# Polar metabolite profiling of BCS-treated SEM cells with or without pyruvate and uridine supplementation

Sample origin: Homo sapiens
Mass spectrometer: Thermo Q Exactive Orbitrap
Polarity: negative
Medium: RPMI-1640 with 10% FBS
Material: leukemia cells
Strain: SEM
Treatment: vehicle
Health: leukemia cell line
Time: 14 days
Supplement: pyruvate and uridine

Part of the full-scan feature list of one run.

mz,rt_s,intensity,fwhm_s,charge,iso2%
502.981,439,1.3e5,9,-,-
245.039,440,4.0e5,9,1,-
136.040,440,2.2e5,131,-,-
343.029,440,1.2e5,7,-,-
319.987,440,9.7e4,10,-,-
507.034,440,6.9e4,13,-,-
421.002,440,6.2e4,6,-,-
405.028,441,4.4e5,4,-,-
525.045,441,7.6e4,12,-,-
281.028,441,6.1e4,12,-,-
242.028,441,1.4e6,7,1,5
367.006,441,3.5e5,13,-,-
228.996,441,1.2e5,6,-,-
169.087,441,1.0e5,48,-,-
305.052,441,8.4e4,14,-,-
159.066,441,8.1e4,21,-,-
260.992,442,1.3e6,3,-,-
229.987,442,1.2e6,3,-,-
350.976,442,1.1e6,3,-,-
275.980,442,6.4e5,3,-,-
228.013,442,5.7e5,3,-,-
303.975,442,5.5e5,4,-,-
273.977,442,5.0e5,3,-,-
276.987,442,4.9e5,3,-,-
426.938,442,4.4e5,3,-,-
332.063,442,4.1e5,3,-,-
398.958,442,3.9e5,6,-,-
321.985,442,3.7e5,9,-,-
245.015,442,2.7e5,7,-,-
277.995,442,2.3e5,3,-,-
395.176,442,1.9e5,4,-,-
625.952,442,1.4e5,4,-,-
424.060,442,6.5e4,4,-,-
333.061,442,6.2e4,7,-,-
120.070,443,9.5e5,13,-,-
171.139,443,4.7e5,138,-,-
129.092,443,3.4e5,135,-,-
101.061,443,3.1e5,128,-,-
171.103,443,2.9e5,132,-,-
379.978,443,2.0e5,24,-,-
